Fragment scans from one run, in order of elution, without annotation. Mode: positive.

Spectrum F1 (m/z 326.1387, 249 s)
105.0702 | 3%; 135.0804 | 46%; 145.0283 | 19%; 163.0389 | 9%; 175.0388 | 100%; 176.0424 | 7%

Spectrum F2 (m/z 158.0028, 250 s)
55.9351 | 20%; 72.9377 | 3%; 74.9380 | 6%; 76.9334 | 3%; 78.9975 | 19%; 88.9688 | 3%; 90.9481 | 4%; 97.0079 | 28%; 102.0916 | 5%; 106.9922 | 100%; 107.9506 | 3%; 115.9642 | 14%; 117.9596 | 10%; 125.0026 | 88%; 128.9507 | 24%; 135.9453 | 11%; 146.9612 | 6%; 153.9558 | 3%

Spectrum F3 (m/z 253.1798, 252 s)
63.9593 | 91%; 69.0705 | 51%; 81.0704 | 46%; 93.0703 | 37%; 95.0860 | 65%; 97.0652 | 50%; 107.0857 | 54%; 109.1014 | 44%; 119.0859 | 71%; 121.1013 | 92%; 133.1011 | 96%; 135.1169 | 33%; 147.1169 | 38%; 157.1016 | 32%; 159.1167 | 80%; 170.0481 | 26%; 173.1326 | 38%; 175.1479 | 80%; 179.1064 | 31%; 199.1477 | 53%; 217.1584 | 100%; 235.1693 | 36%

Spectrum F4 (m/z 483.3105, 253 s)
93.0704 | 18%; 95.0860 | 38%; 97.0652 | 21%; 107.0859 | 32%; 109.1015 | 33%; 111.0807 | 100%; 119.0857 | 19%; 121.1016 | 18%; 123.0807 | 43%; 133.1010 | 24%; 135.0805 | 24%; 137.0962 | 25%; 139.0753 | 29%; 159.1171 | 19%; 165.0909 | 32%; 171.1169 | 19%; 173.1326 | 32%; 183.1170 | 20%; 189.1267 | 18%; 267.1750 | 20%; 353.2104 | 17%; 483.3169 | 19%

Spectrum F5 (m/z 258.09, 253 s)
68.9977 | 4%; 123.0442 | 9%; 125.0234 | 4%; 135.0441 | 6%; 159.0805 | 5%; 161.0596 | 100%; 171.0803 | 22%; 183.0804 | 5%; 184.0519 | 8%; 185.0596 | 11%; 187.0752 | 5%; 198.0675 | 11%; 199.0753 | 30%; 200.0831 | 5%; 203.1066 | 16%; 209.0596 | 23%; 213.0909 | 11%; 216.0780 | 29%; 227.0702 | 12%; 230.0936 | 5%; 231.1014 | 83%; 241.0856 | 4%

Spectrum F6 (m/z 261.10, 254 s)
123.0443 | 7%; 124.0476 | 6%; 161.0598 | 53%; 162.0631 | 100%; 163.0654 | 17%; 171.0805 | 10%; 172.0838 | 27%; 185.0563 | 11%; 186.0630 | 12%; 199.0721 | 19%; 200.0788 | 36%; 201.0840 | 10%; 204.1102 | 19%; 210.0631 | 29%; 214.0943 | 14%; 217.0815 | 35%; 218.0843 | 8%; 228.0736 | 13%; 231.1015 | 11%; 232.1050 | 97%; 233.1074 | 26%; 261.1024 | 26%

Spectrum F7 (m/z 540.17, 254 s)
220.8783 | 5%; 281.0789 | 100%; 282.0820 | 36%; 474.9610 | 5%; 523.2991 | 7%

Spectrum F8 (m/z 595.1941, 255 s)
203.0312 | 45%; 259.0972 | 3%; 280.8085 | 3%; 281.0778 | 17%; 337.1044 | 100%; 337.1976 | 4%; 338.1078 | 13%; 349.1465 | 5%; 355.2063 | 29%; 365.1426 | 7%; 367.1553 | 21%; 385.0538 | 3%

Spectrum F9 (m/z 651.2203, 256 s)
203.0311 | 34%; 337.1043 | 100%; 338.1079 | 11%; 355.2057 | 4%

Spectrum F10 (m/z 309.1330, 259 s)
69.0705 | 20%; 181.0495 | 10%; 205.0497 | 6%; 207.0655 | 7%; 209.0441 | 3%; 221.0806 | 6%; 223.0600 | 100%; 224.0632 | 6%; 225.0389 | 12%; 235.0600 | 23%; 249.0759 | 5%; 273.1120 | 5%; 291.1224 | 7%

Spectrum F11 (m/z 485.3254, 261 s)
63.9925 | 42%; 63.9963 | 39%; 67.0547 | 20%; 69.0704 | 32%; 81.0703 | 61%; 83.0858 | 21%; 93.0702 | 30%; 95.0859 | 50%; 105.0701 | 23%; 107.0857 | 100%; 109.1013 | 55%; 119.0859 | 31%; 121.1011 | 51%; 123.0805 | 27%; 131.0858 | 21%; 133.1012 | 22%; 135.1169 | 37%; 137.1327 | 27%; 159.1170 | 25%; 165.0908 | 21%; 275.1645 | 24%; 485.3307 | 51%

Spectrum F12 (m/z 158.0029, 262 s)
55.9351 | 17%; 74.9380 | 7%; 76.9335 | 3%; 78.9975 | 20%; 90.9481 | 3%; 97.0079 | 29%; 102.0917 | 4%; 106.9922 | 100%; 107.9507 | 3%; 115.9642 | 18%; 117.9596 | 12%; 125.0026 | 99%; 128.9508 | 23%; 135.9453 | 11%; 146.9612 | 6%; 153.9558 | 3%

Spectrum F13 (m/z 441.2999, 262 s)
64.9533 | 11%; 71.0495 | 9%; 81.0703 | 9%; 93.0702 | 8%; 95.0859 | 11%; 107.0859 | 17%; 109.1014 | 15%; 119.0856 | 9%; 121.1014 | 14%; 123.1168 | 7%; 127.1115 | 7%; 133.1009 | 7%; 145.1009 | 8%; 147.1164 | 8%; 159.1166 | 8%; 169.0472 | 6%; 173.1320 | 7%; 281.1354 | 28%; 355.2264 | 100%; 356.2292 | 14%; 423.2871 | 7%; 441.3001 | 37%

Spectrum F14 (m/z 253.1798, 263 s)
69.0706 | 50%; 81.0703 | 57%; 83.0859 | 26%; 93.0702 | 35%; 95.0859 | 73%; 97.0650 | 43%; 105.0698 | 31%; 107.0856 | 41%; 109.1014 | 28%; 119.0858 | 77%; 121.1012 | 100%; 123.0802 | 27%; 133.1012 | 96%; 135.1168 | 49%; 147.1166 | 40%; 159.1170 | 49%; 173.1321 | 41%; 175.1483 | 76%; 179.1065 | 44%; 199.1475 | 37%; 217.1588 | 87%; 235.1695 | 30%

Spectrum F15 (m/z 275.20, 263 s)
55.0549 | 26%; 67.0550 | 30%; 69.0705 | 32%; 79.0547 | 28%; 81.0703 | 52%; 83.0860 | 23%; 91.0546 | 47%; 93.0702 | 30%; 95.0859 | 38%; 105.0702 | 84%; 107.0856 | 32%; 109.1013 | 22%; 119.0857 | 77%; 121.1012 | 27%; 131.0856 | 43%; 133.1011 | 89%; 145.1009 | 34%; 147.1168 | 84%; 149.0959 | 26%; 159.0438 | 24%; 159.1167 | 39%; 275.1998 | 100%

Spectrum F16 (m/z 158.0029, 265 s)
55.9351 | 15%; 74.9381 | 7%; 76.9335 | 4%; 78.9975 | 19%; 90.9481 | 3%; 97.0080 | 27%; 102.0917 | 4%; 106.9922 | 100%; 107.9508 | 3%; 115.9643 | 18%; 117.9597 | 12%; 125.0026 | 93%; 128.9508 | 21%; 133.9746 | 3%; 135.9453 | 9%; 146.9612 | 5%

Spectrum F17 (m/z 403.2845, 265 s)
81.0703 | 17%; 93.0702 | 16%; 95.0858 | 19%; 107.0861 | 15%; 109.1013 | 15%; 119.0857 | 29%; 121.1013 | 33%; 123.1167 | 12%; 133.1009 | 15%; 135.1170 | 13%; 139.0756 | 28%; 147.1169 | 16%; 157.1011 | 15%; 159.1168 | 19%; 171.1168 | 23%; 173.1321 | 15%; 185.1320 | 14%; 199.1479 | 33%; 227.1427 | 11%; 245.1536 | 35%; 263.1638 | 100%; 385.2740 | 12%

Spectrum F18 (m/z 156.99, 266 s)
74.9381 | 23%; 78.9975 | 19%; 92.9485 | 7%; 97.0080 | 32%; 106.9922 | 93%; 115.9643 | 75%; 125.0026 | 100%; 126.9555 | 3%; 133.9747 | 12%

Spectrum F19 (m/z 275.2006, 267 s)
55.0549 | 33%; 63.9738 | 56%; 67.0547 | 33%; 69.0702 | 29%; 79.0548 | 27%; 81.0704 | 63%; 91.0545 | 48%; 93.0702 | 46%; 95.0858 | 39%; 105.0701 | 87%; 107.0859 | 50%; 119.0856 | 73%; 121.1014 | 32%; 131.0857 | 27%; 133.1011 | 77%; 145.1011 | 35%; 147.1167 | 72%; 149.0961 | 28%; 159.0440 | 27%; 161.1322 | 28%; 173.1326 | 26%; 275.2001 | 100%

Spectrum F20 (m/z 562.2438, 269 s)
161.0596 | 12%; 231.1015 | 29%; 259.0961 | 100%; 260.0993 | 10%

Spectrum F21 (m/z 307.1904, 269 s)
55.0549 | 12%; 57.0342 | 21%; 67.0547 | 15%; 79.0546 | 13%; 81.0704 | 21%; 83.0132 | 16%; 83.0496 | 80%; 91.0545 | 11%; 93.0702 | 15%; 95.0859 | 16%; 107.0493 | 12%; 107.0856 | 12%; 109.0649 | 8%; 111.0443 | 100%; 119.0858 | 15%; 125.0600 | 13%; 131.0854 | 11%; 133.1010 | 11%; 135.0804 | 10%; 145.1009 | 11%; 163.1116 | 11%; 177.1273 | 9%

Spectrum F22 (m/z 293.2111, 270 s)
55.0549 | 55%; 63.9406 | 41%; 67.0549 | 75%; 69.0704 | 62%; 71.0862 | 54%; 79.0547 | 46%; 81.0704 | 83%; 83.0861 | 49%; 93.0703 | 74%; 95.0495 | 100%; 95.0859 | 65%; 105.0702 | 45%; 107.0493 | 85%; 107.0857 | 80%; 121.1015 | 40%; 133.1014 | 44%; 137.0962 | 60%; 145.1013 | 41%; 149.0960 | 46%; 151.1117 | 81%; 163.1115 | 78%; 177.1272 | 41%

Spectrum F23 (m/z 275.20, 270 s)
67.0549 | 35%; 69.0705 | 36%; 71.0862 | 51%; 79.0548 | 34%; 81.0705 | 45%; 91.0546 | 46%; 93.0702 | 54%; 95.0859 | 47%; 99.0808 | 31%; 105.0701 | 62%; 107.0494 | 55%; 119.0857 | 73%; 131.0857 | 38%; 133.1012 | 80%; 145.1011 | 36%; 147.1169 | 62%; 159.1167 | 65%; 161.0961 | 43%; 163.1117 | 30%; 177.1271 | 32%; 257.1896 | 44%; 275.2003 | 100%

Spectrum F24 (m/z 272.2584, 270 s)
57.0706 | 14%; 58.0658 | 32%; 71.0861 | 10%; 85.1017 | 5%; 104.0709 | 54%; 135.0804 | 2%; 272.2582 | 100%

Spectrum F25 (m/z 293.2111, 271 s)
55.0550 | 35%; 67.0548 | 59%; 69.0704 | 48%; 71.0861 | 85%; 79.0547 | 43%; 81.0704 | 61%; 83.0860 | 42%; 91.0546 | 38%; 93.0703 | 62%; 95.0495 | 56%; 95.0859 | 58%; 99.0808 | 43%; 105.0703 | 32%; 107.0494 | 65%; 107.0858 | 36%; 119.0857 | 30%; 121.1012 | 28%; 133.1013 | 36%; 151.1117 | 100%; 161.0959 | 33%; 163.1116 | 58%; 177.1273 | 54%

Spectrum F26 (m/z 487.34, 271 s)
63.9875 | 6%; 81.0703 | 4%; 93.0703 | 3%; 95.0858 | 5%; 107.0858 | 7%; 109.1014 | 5%; 131.0491 | 16%; 141.0698 | 3%; 161.0596 | 20%; 169.0645 | 3%; 183.0805 | 5%; 186.0674 | 5%; 199.0753 | 5%; 201.0908 | 34%; 202.0943 | 4%; 209.0603 | 4%; 216.0782 | 5%; 229.0858 | 100%; 230.0895 | 11%; 231.1014 | 26%; 259.0963 | 46%; 260.0999 | 7%

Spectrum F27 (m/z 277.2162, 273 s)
55.0549 | 20%; 57.0706 | 20%; 63.9711 | 27%; 67.0548 | 44%; 69.0705 | 29%; 79.0547 | 43%; 81.0704 | 66%; 83.0860 | 21%; 91.0546 | 19%; 93.0702 | 100%; 95.0859 | 45%; 105.0701 | 23%; 107.0857 | 64%; 109.1015 | 28%; 119.0858 | 28%; 121.1013 | 58%; 133.1012 | 28%; 135.0441 | 32%; 135.1168 | 51%; 147.1166 | 24%; 149.1325 | 27%; 277.2156 | 27%

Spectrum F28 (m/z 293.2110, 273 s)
55.0549 | 25%; 67.0548 | 37%; 69.0705 | 29%; 71.0861 | 36%; 79.0548 | 24%; 81.0704 | 44%; 83.0860 | 21%; 93.0704 | 39%; 95.0495 | 73%; 95.0859 | 70%; 105.0702 | 21%; 107.0857 | 36%; 109.1014 | 34%; 119.0857 | 34%; 121.1012 | 26%; 123.0805 | 22%; 133.1013 | 27%; 137.0961 | 33%; 151.1117 | 100%; 155.1065 | 33%; 163.1115 | 36%; 177.1274 | 21%

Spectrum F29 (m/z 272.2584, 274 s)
57.0705 | 15%; 58.0657 | 28%; 71.0861 | 11%; 93.0701 | 2%; 95.0857 | 2%; 100.0760 | 27%; 104.0708 | 54%; 119.0859 | 2%; 131.0854 | 2%; 145.1014 | 2%; 157.1007 | 2%; 171.1170 | 3%; 254.2474 | 3%; 272.2579 | 100%

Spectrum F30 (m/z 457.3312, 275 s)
69.0704 | 29%; 81.0704 | 49%; 83.0858 | 25%; 93.0702 | 33%; 95.0859 | 48%; 105.0702 | 25%; 107.0858 | 100%; 109.1014 | 47%; 119.0858 | 37%; 121.1013 | 63%; 123.1172 | 28%; 133.1014 | 34%; 135.1169 | 30%; 137.1321 | 25%; 145.1012 | 44%; 147.1165 | 42%; 149.0961 | 22%; 159.1166 | 42%; 161.1323 | 25%; 163.1116 | 30%; 163.1480 | 72%; 173.1329 | 29%

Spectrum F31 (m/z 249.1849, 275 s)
67.0548 | 24%; 69.0705 | 8%; 79.0547 | 29%; 81.0703 | 17%; 83.0860 | 6%; 91.0546 | 18%; 93.0702 | 100%; 94.0735 | 5%; 95.0859 | 12%; 97.0650 | 6%; 105.0700 | 7%; 107.0858 | 27%; 109.1012 | 5%; 119.0857 | 7%; 121.1012 | 46%; 122.1045 | 5%; 131.0857 | 7%; 133.1009 | 9%; 135.1169 | 17%; 147.1167 | 15%; 149.0960 | 4%; 249.1851 | 9%

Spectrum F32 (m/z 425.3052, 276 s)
63.9177 | 46%; 63.9215 | 57%; 69.0705 | 31%; 71.0497 | 66%; 81.0704 | 46%; 93.0700 | 39%; 95.0859 | 56%; 107.0859 | 78%; 109.1013 | 60%; 119.0858 | 40%; 121.1014 | 31%; 127.1114 | 60%; 133.1014 | 31%; 145.1012 | 45%; 147.1169 | 36%; 159.1171 | 35%; 171.1169 | 54%; 183.1170 | 33%; 197.1322 | 77%; 209.1327 | 29%; 303.2119 | 58%; 407.2950 | 100%

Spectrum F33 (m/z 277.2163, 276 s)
55.0549 | 25%; 64.0322 | 29%; 67.0548 | 50%; 69.0704 | 29%; 71.0860 | 28%; 79.0547 | 50%; 81.0703 | 66%; 83.0860 | 20%; 91.0546 | 21%; 93.0702 | 100%; 95.0859 | 64%; 105.0701 | 27%; 107.0858 | 79%; 109.1015 | 27%; 119.0856 | 28%; 121.1014 | 57%; 133.1010 | 30%; 135.0439 | 41%; 135.1167 | 56%; 147.1168 | 20%; 149.1325 | 25%; 277.2157 | 59%

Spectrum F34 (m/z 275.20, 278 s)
55.0548 | 31%; 67.0549 | 35%; 69.0705 | 31%; 79.0547 | 30%; 81.0703 | 58%; 91.0547 | 43%; 93.0701 | 42%; 95.0858 | 42%; 105.0702 | 92%; 107.0858 | 51%; 119.0856 | 80%; 121.1009 | 26%; 131.0854 | 34%; 133.1011 | 92%; 145.1012 | 46%; 147.1168 | 88%; 149.0964 | 26%; 159.1168 | 36%; 161.1323 | 27%; 163.1122 | 25%; 191.1431 | 25%; 275.2000 | 100%

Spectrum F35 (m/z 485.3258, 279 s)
63.9521 | 51%; 69.0705 | 42%; 81.0703 | 61%; 93.0703 | 38%; 95.0859 | 76%; 105.0703 | 26%; 107.0858 | 100%; 109.1014 | 52%; 119.0859 | 36%; 121.1010 | 52%; 123.0805 | 25%; 123.1171 | 31%; 133.1014 | 31%; 135.1170 | 37%; 145.1011 | 31%; 147.1164 | 27%; 151.1120 | 25%; 159.1165 | 28%; 187.1114 | 26%; 191.1430 | 25%; 259.1699 | 35%; 485.3260 | 87%

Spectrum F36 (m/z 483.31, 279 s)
55.0549 | 10%; 67.0548 | 9%; 69.0705 | 11%; 81.0704 | 19%; 93.0703 | 15%; 95.0858 | 18%; 105.0704 | 10%; 107.0858 | 28%; 109.1013 | 22%; 119.0855 | 13%; 121.1012 | 15%; 123.0806 | 13%; 133.1015 | 12%; 135.1171 | 10%; 137.1325 | 10%; 145.1012 | 9%; 147.1168 | 9%; 165.0912 | 16%; 175.1118 | 10%; 187.1116 | 13%; 465.2974 | 11%; 483.3114 | 100%

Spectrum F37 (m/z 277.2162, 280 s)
55.0550 | 17%; 57.0706 | 11%; 67.0548 | 29%; 69.0705 | 23%; 79.0547 | 43%; 81.0704 | 43%; 83.0860 | 12%; 91.0546 | 16%; 93.0703 | 100%; 95.0859 | 33%; 105.0701 | 24%; 107.0858 | 58%; 109.1014 | 13%; 119.0856 | 23%; 121.1013 | 44%; 133.1012 | 22%; 135.1169 | 39%; 147.1167 | 20%; 149.1322 | 22%; 161.1324 | 14%; 163.1480 | 13%; 277.2161 | 12%

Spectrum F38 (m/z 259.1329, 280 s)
63.9202 | 16%; 91.0547 | 23%; 105.0703 | 7%; 117.0700 | 100%; 118.0734 | 7%; 128.0623 | 10%; 129.0700 | 6%; 131.0855 | 7%; 141.0697 | 6%; 143.0855 | 71%; 144.0885 | 6%; 161.0596 | 26%; 161.0961 | 15%; 167.0858 | 7%; 181.1009 | 16%; 199.0748 | 7%; 209.0597 | 6%; 216.0775 | 7%; 227.0705 | 8%; 229.0498 | 6%; 231.1011 | 20%; 259.1328 | 15%

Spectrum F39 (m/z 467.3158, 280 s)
67.0547 | 22%; 69.0704 | 29%; 81.0703 | 43%; 93.0702 | 27%; 95.0858 | 52%; 105.0337 | 100%; 105.0702 | 22%; 107.0858 | 65%; 109.1014 | 56%; 119.0855 | 30%; 121.1014 | 41%; 123.1170 | 22%; 133.1009 | 26%; 135.1167 | 19%; 137.1322 | 28%; 145.1010 | 27%; 147.1163 | 24%; 159.1160 | 26%; 173.0957 | 18%; 173.1325 | 24%; 224.1066 | 52%; 407.1736 | 47%

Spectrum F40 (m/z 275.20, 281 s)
55.0549 | 28%; 63.9113 | 58%; 67.0548 | 31%; 69.0705 | 30%; 71.0861 | 25%; 81.0705 | 46%; 91.0547 | 52%; 93.0703 | 46%; 95.0858 | 44%; 105.0702 | 65%; 107.0857 | 47%; 119.0856 | 84%; 121.1013 | 29%; 131.0854 | 37%; 133.1011 | 82%; 145.1011 | 50%; 147.1167 | 75%; 159.1166 | 39%; 161.1325 | 27%; 173.1316 | 32%; 177.1270 | 28%; 275.2001 | 100%

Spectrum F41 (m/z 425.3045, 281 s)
69.0705 | 36%; 71.0497 | 76%; 81.0704 | 56%; 93.0700 | 46%; 95.0858 | 63%; 105.0700 | 53%; 107.0857 | 100%; 109.1013 | 88%; 119.0858 | 53%; 121.1013 | 60%; 127.1118 | 94%; 133.1011 | 46%; 145.1008 | 47%; 147.1167 | 68%; 161.1326 | 46%; 173.0962 | 34%; 213.1275 | 38%; 285.1848 | 43%; 299.1999 | 59%; 339.2305 | 48%; 407.2945 | 50%; 425.3103 | 96%

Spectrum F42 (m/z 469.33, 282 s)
63.9410 | 49%; 69.0704 | 27%; 81.0703 | 47%; 93.0702 | 38%; 95.0859 | 67%; 105.0701 | 48%; 107.0857 | 73%; 109.1014 | 64%; 119.0855 | 33%; 121.1011 | 47%; 127.1119 | 68%; 133.1012 | 32%; 135.0802 | 37%; 135.1166 | 34%; 145.1010 | 40%; 147.1166 | 100%; 159.1167 | 31%; 171.1166 | 55%; 173.1325 | 25%; 189.1271 | 67%; 355.2266 | 79%; 451.3221 | 34%

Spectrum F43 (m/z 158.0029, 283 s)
55.9351 | 14%; 74.9381 | 9%; 76.9334 | 5%; 78.9975 | 19%; 90.9480 | 3%; 97.0079 | 32%; 102.0917 | 4%; 106.9922 | 95%; 115.9642 | 22%; 117.9596 | 15%; 125.0026 | 100%; 128.9508 | 19%; 133.9746 | 3%; 135.9453 | 9%; 146.9612 | 5%; 153.9558 | 3%

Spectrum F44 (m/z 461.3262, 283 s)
69.0704 | 5%; 71.0497 | 16%; 81.0702 | 5%; 93.0703 | 12%; 95.0860 | 12%; 105.0703 | 10%; 107.0857 | 100%; 109.1015 | 15%; 119.0857 | 14%; 121.1013 | 33%; 127.1118 | 28%; 133.1010 | 17%; 135.1166 | 16%; 145.1010 | 12%; 147.1166 | 22%; 149.0958 | 22%; 157.1016 | 5%; 159.1166 | 18%; 161.1320 | 12%; 167.1066 | 42%; 171.1166 | 10%; 173.1322 | 9%

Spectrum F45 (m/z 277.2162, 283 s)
55.0549 | 18%; 63.9174 | 30%; 67.0548 | 37%; 69.0705 | 29%; 71.0861 | 18%; 79.0547 | 42%; 81.0703 | 59%; 83.0859 | 18%; 91.0546 | 19%; 93.0702 | 100%; 95.0858 | 43%; 105.0701 | 24%; 107.0857 | 59%; 109.1014 | 25%; 119.0856 | 29%; 121.1012 | 53%; 133.1011 | 31%; 135.0441 | 31%; 135.1166 | 35%; 147.1167 | 25%; 149.1328 | 19%; 277.2166 | 41%

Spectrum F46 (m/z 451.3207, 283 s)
69.0704 | 30%; 81.0704 | 61%; 93.0702 | 43%; 95.0859 | 64%; 105.0701 | 47%; 107.0858 | 81%; 109.1013 | 68%; 119.0859 | 57%; 121.1012 | 68%; 123.1167 | 39%; 133.1011 | 47%; 135.1169 | 45%; 139.0756 | 44%; 145.1012 | 93%; 147.1167 | 100%; 149.1320 | 35%; 157.1011 | 69%; 159.1165 | 73%; 161.1324 | 75%; 171.1167 | 87%; 173.1322 | 61%; 451.3247 | 38%

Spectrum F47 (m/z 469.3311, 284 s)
64.0163 | 42%; 69.0705 | 41%; 81.0704 | 50%; 83.0861 | 41%; 95.0859 | 71%; 105.0701 | 45%; 107.0859 | 89%; 109.1014 | 61%; 119.0858 | 50%; 121.1013 | 49%; 127.1118 | 52%; 131.0857 | 39%; 133.1014 | 52%; 135.0806 | 52%; 135.1168 | 41%; 145.1010 | 42%; 147.1169 | 100%; 173.1325 | 69%; 189.1272 | 55%; 314.1880 | 40%; 355.2265 | 75%; 356.2299 | 42%

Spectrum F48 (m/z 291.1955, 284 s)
57.0706 | 100%; 67.0548 | 49%; 79.0547 | 35%; 81.0704 | 74%; 83.0498 | 25%; 85.0652 | 76%; 93.0703 | 56%; 95.0859 | 36%; 105.0702 | 25%; 107.0495 | 76%; 107.0858 | 36%; 109.1012 | 28%; 119.0856 | 38%; 121.0650 | 40%; 127.0751 | 32%; 135.0807 | 57%; 137.0961 | 42%; 149.0957 | 26%; 153.0909 | 35%; 163.1116 | 41%; 273.1844 | 25%; 291.1948 | 38%

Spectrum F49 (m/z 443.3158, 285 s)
69.0704 | 4%; 71.0498 | 7%; 81.0703 | 8%; 93.0703 | 8%; 95.0860 | 10%; 105.0705 | 7%; 107.0858 | 100%; 108.0894 | 7%; 109.1016 | 11%; 119.0858 | 8%; 121.1014 | 20%; 125.0963 | 4%; 127.1119 | 12%; 133.1011 | 8%; 135.1170 | 7%; 145.1010 | 8%; 147.1168 | 7%; 149.0961 | 20%; 159.1168 | 8%; 161.1323 | 7%; 167.1066 | 45%; 173.1326 | 5%

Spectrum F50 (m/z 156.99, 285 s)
74.9381 | 31%; 78.9976 | 18%; 92.9485 | 9%; 97.0080 | 30%; 106.9923 | 94%; 115.9643 | 100%; 125.0027 | 97%; 126.9556 | 3%; 133.9747 | 18%

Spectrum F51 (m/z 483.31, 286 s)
67.0549 | 8%; 69.0706 | 14%; 81.0704 | 15%; 93.0703 | 15%; 95.0860 | 27%; 105.0705 | 9%; 107.0858 | 23%; 109.1015 | 26%; 119.0857 | 13%; 121.1015 | 17%; 123.0812 | 8%; 123.1176 | 9%; 133.1018 | 10%; 135.0808 | 7%; 135.1172 | 11%; 137.1330 | 12%; 145.1018 | 10%; 151.1122 | 7%; 157.1016 | 9%; 201.1285 | 8%; 465.3022 | 9%; 483.3104 | 100%

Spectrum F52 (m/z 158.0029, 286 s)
55.9351 | 14%; 74.9381 | 10%; 76.9335 | 5%; 78.9976 | 19%; 92.9486 | 3%; 97.0080 | 30%; 102.0918 | 4%; 106.9923 | 100%; 115.9643 | 26%; 117.9597 | 18%; 125.0027 | 100%; 128.9509 | 17%; 133.9748 | 4%; 135.9454 | 8%; 146.9613 | 5%; 153.9558 | 3%

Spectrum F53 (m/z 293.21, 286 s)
55.0550 | 43%; 63.9365 | 60%; 63.9403 | 36%; 67.0548 | 42%; 69.0706 | 41%; 79.0546 | 42%; 81.0704 | 82%; 83.0860 | 38%; 93.0703 | 64%; 95.0495 | 56%; 95.0861 | 71%; 107.0495 | 52%; 107.0859 | 57%; 109.1014 | 36%; 119.0859 | 39%; 131.0859 | 35%; 149.0962 | 39%; 151.1117 | 100%; 163.1118 | 56%; 197.0799 | 41%; 237.1125 | 33%; 293.2086 | 56%

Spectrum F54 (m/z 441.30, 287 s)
64.0839 | 26%; 69.0707 | 14%; 71.0497 | 14%; 81.0704 | 17%; 93.0704 | 15%; 95.0860 | 26%; 105.0701 | 11%; 107.0858 | 30%; 109.1013 | 21%; 119.0859 | 18%; 121.1016 | 12%; 123.1170 | 20%; 127.1118 | 13%; 133.1015 | 13%; 145.1012 | 14%; 147.1164 | 15%; 159.1169 | 13%; 173.0962 | 11%; 175.0753 | 20%; 187.1114 | 12%; 315.1956 | 100%; 316.1986 | 15%

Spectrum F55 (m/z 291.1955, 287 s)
55.0549 | 36%; 64.0129 | 44%; 67.0548 | 46%; 71.0861 | 65%; 79.0548 | 44%; 81.0704 | 58%; 91.0546 | 36%; 93.0703 | 65%; 95.0859 | 64%; 99.0807 | 35%; 107.0495 | 100%; 107.0859 | 41%; 109.1015 | 31%; 119.0856 | 39%; 121.0649 | 38%; 135.0805 | 32%; 149.0962 | 39%; 163.1116 | 59%; 175.1117 | 33%; 177.1271 | 48%; 179.1064 | 34%; 291.1948 | 71%

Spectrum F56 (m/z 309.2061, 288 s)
55.0185 | 43%; 55.0549 | 43%; 67.0548 | 72%; 69.0706 | 31%; 71.0862 | 100%; 79.0547 | 45%; 81.0704 | 58%; 83.0861 | 36%; 91.0546 | 33%; 93.0703 | 55%; 95.0495 | 31%; 95.0859 | 79%; 99.0807 | 51%; 105.0701 | 32%; 107.0495 | 47%; 107.0858 | 58%; 109.1015 | 59%; 111.0807 | 60%; 119.0858 | 39%; 137.0962 | 42%; 149.0963 | 33%; 179.1064 | 35%

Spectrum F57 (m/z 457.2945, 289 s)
69.0705 | 44%; 71.0496 | 32%; 81.0704 | 94%; 83.0861 | 34%; 93.0704 | 54%; 95.0859 | 100%; 105.0704 | 38%; 107.0857 | 97%; 109.1015 | 83%; 119.0857 | 59%; 121.1013 | 68%; 123.0805 | 38%; 123.1169 | 38%; 127.1119 | 55%; 133.1013 | 39%; 135.1169 | 44%; 137.1326 | 51%; 147.1164 | 41%; 159.1167 | 33%; 173.1320 | 46%; 299.1641 | 91%; 353.2112 | 35%

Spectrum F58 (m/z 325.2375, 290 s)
55.0550 | 27%; 57.0706 | 39%; 67.0549 | 55%; 69.0705 | 75%; 71.0862 | 28%; 81.0704 | 100%; 83.0861 | 88%; 93.0703 | 36%; 95.0860 | 99%; 97.0653 | 32%; 97.1016 | 51%; 107.0859 | 34%; 109.1015 | 74%; 111.0807 | 25%; 121.1014 | 66%; 123.1171 | 36%; 125.0964 | 28%; 135.1169 | 64%; 139.1118 | 24%; 149.1325 | 50%; 153.1274 | 22%; 205.1951 | 39%

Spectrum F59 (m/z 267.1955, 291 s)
55.0550 | 38%; 63.9993 | 42%; 67.0549 | 53%; 69.0705 | 72%; 79.0548 | 36%; 81.0704 | 78%; 83.0861 | 61%; 91.0546 | 32%; 93.0704 | 100%; 95.0860 | 80%; 97.0652 | 29%; 97.1015 | 36%; 105.0702 | 33%; 107.0860 | 62%; 109.1016 | 40%; 119.0858 | 48%; 121.1014 | 64%; 123.0803 | 21%; 133.1011 | 48%; 135.1170 | 30%; 137.0966 | 21%; 147.1169 | 55%

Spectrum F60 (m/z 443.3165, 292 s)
71.0498 | 18%; 81.0705 | 39%; 93.0703 | 17%; 95.0860 | 24%; 107.0859 | 34%; 109.1015 | 27%; 119.0859 | 17%; 121.1014 | 23%; 127.1120 | 20%; 135.1166 | 15%; 137.1327 | 17%; 147.1169 | 56%; 159.1170 | 14%; 213.1277 | 26%; 215.1429 | 15%; 261.1849 | 21%; 287.1639 | 16%; 299.2005 | 14%; 339.2321 | 28%; 407.2943 | 35%; 425.3051 | 100%; 426.3089 | 21%

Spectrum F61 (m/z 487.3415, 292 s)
81.0704 | 28%; 93.0702 | 21%; 95.0859 | 29%; 107.0859 | 51%; 109.1014 | 29%; 119.0860 | 19%; 121.0649 | 12%; 121.1013 | 32%; 125.0232 | 12%; 135.0804 | 13%; 135.1168 | 17%; 137.1324 | 13%; 139.0756 | 15%; 147.1167 | 32%; 149.1324 | 41%; 161.1321 | 13%; 173.1325 | 13%; 261.1851 | 14%; 283.1689 | 14%; 287.1642 | 14%; 425.3050 | 100%; 457.0916 | 19%

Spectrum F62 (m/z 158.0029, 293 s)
55.9351 | 13%; 74.9381 | 10%; 76.9335 | 6%; 78.9975 | 20%; 97.0080 | 30%; 102.0917 | 4%; 106.9922 | 100%; 107.9508 | 3%; 115.9643 | 27%; 117.9597 | 18%; 125.0026 | 98%; 128.9508 | 17%; 133.9746 | 4%; 135.9454 | 8%; 146.9613 | 4%

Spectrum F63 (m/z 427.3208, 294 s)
64.0432 | 62%; 71.0497 | 48%; 81.0704 | 46%; 93.0703 | 41%; 95.0859 | 63%; 105.0699 | 37%; 107.0858 | 100%; 109.1015 | 74%; 119.0858 | 39%; 121.1014 | 64%; 127.1119 | 62%; 133.1012 | 67%; 145.1009 | 44%; 147.1168 | 47%; 159.1167 | 84%; 161.1324 | 42%; 171.1167 | 37%; 201.1641 | 57%; 215.1430 | 43%; 229.1586 | 38%; 245.1539 | 52%; 259.1692 | 44%

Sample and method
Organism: Euphorbiaceae
Instrument: Q-Exactive Plus
Study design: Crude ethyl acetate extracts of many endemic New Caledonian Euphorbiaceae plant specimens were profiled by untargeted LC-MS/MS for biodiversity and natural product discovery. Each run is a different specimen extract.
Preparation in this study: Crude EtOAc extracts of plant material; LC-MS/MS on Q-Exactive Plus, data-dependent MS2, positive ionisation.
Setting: New Caledonia
Material: plant crude extract
Extract: ethyl acetate
Method: Q-Exactive Plus, ddMS2, positive mode
Dataset: New Caledonian Euphorbiaceae part2
